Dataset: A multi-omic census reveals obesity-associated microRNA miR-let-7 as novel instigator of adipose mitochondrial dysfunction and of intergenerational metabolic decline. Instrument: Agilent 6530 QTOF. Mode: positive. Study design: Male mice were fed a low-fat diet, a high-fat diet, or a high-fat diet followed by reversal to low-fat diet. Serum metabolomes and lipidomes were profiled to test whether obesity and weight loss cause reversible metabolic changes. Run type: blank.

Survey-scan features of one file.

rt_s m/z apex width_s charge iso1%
303 676.327 7.0e3 2 - -
303 141.958 6.3e3 3 - -
304 477.126 6.9e4 3 1 21
304 247.051 1.3e4 3 2 25
304 125.000 9.2e3 3 - -
304 165.091 5.6e3 2 1 11
304 481.140 4.5e3 4 1 25
304 439.174 3.5e6 3 1 21
304 461.155 7.5e5 3 1 20
304 493.092 3.2e4 3 1 24
304 931.257 2.5e4 2 1 42
304 877.334 2.4e4 2 1 37
304 915.286 1.6e4 2 1 38
304 899.317 1.4e4 2 1 41
304 77.039 5.0e3 3 - -
304 169.026 4.1e3 3 - -
305 239.065 7.7e3 3 - -
305 921.302 6.5e4 3 1 43
305 637.259 1.3e4 7 1 36
305 937.274 9.3e3 3 1 44
305 681.284 8.7e3 8 1 33
305 308.149 5.3e3 2 - -
305 594.237 3.7e3 8 1 33
305 544.252 1.1e4 2 1 31
305 549.207 1.1e4 2 1 25
305 137.132 1.1e4 2 1 13
306 632.303 1.0e4 5 1 35
306 588.277 1.3e4 3 1 30
306 676.329 7.5e3 3 - -
306 571.249 6.3e3 4 1 28
306 703.271 8.7e3 2 1 40
307 965.328 1.3e4 1 - -
308 483.200 3.3e6 3 1 23
308 505.182 7.1e5 3 1 22
308 521.153 7.4e4 3 1 22
308 537.118 3.4e4 3 1 27
308 500.225 2.9e4 3 1 27
308 1019.308 1.5e4 2 1 47
308 269.064 1.2e4 3 2 27
308 1003.336 7.2e3 2 1 57
